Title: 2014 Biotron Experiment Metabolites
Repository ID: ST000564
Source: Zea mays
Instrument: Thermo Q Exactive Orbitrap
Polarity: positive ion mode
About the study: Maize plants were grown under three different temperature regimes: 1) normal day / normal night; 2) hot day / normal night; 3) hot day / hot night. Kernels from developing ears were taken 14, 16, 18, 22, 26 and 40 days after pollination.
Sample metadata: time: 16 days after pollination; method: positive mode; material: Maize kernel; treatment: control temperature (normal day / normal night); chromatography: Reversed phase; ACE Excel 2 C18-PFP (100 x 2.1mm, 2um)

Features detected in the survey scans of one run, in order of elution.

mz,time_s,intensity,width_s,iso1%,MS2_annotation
100.040,1021,8.2e5,5,-,
109.076,1022,2.5e6,5,8,
73.053,1022,1.9e6,3,4,
96.069,1022,1.7e6,6,-,
148.087,1022,8.8e5,7,-,
125.071,1022,1.1e7,4,6,
126.079,1022,2.5e6,4,6,
197.103,1022,2.5e6,5,9,
192.101,1022,2.4e6,4,8,
149.095,1022,1.6e6,6,6,
110.048,1022,1.5e6,4,5,
151.074,1022,1.4e6,4,-,
166.098,1022,1.3e6,5,-,
123.056,1022,1.0e6,5,-,
165.090,1022,7.5e5,4,-,
108.069,1023,4.7e7,8,7,
99.056,1023,2.0e7,5,5,
153.090,1023,8.4e6,8,7,
96.056,1023,1.5e6,6,6,
206.117,1023,1.4e6,6,11,
220.119,1023,8.1e5,6,14,
124.087,1024,2.1e7,7,6,
174.090,1024,1.4e7,8,9,
138.066,1024,1.6e6,8,6,
163.098,1024,2.3e6,11,8,C8H11N4+
81.045,1025,2.6e7,9,5,
176.106,1026,4.7e7,10,10,
179.093,1026,1.5e7,10,8,
167.093,1026,1.4e7,8,7,
133.064,1026,8.5e6,12,6,
84.056,1026,5.6e6,8,3,
126.066,1026,4.5e6,9,5,
202.109,1026,4.1e6,11,11,
98.048,1026,3.1e6,9,-,
111.080,1026,1.7e6,8,-,
188.106,1026,1.4e6,12,-,
229.133,1026,1.2e6,8,15,
243.135,1026,7.4e5,8,14,
190.109,1026,9.4e5,8,7,
121.064,1027,2.5e6,12,6,
112.064,1028,1.3e7,10,5,
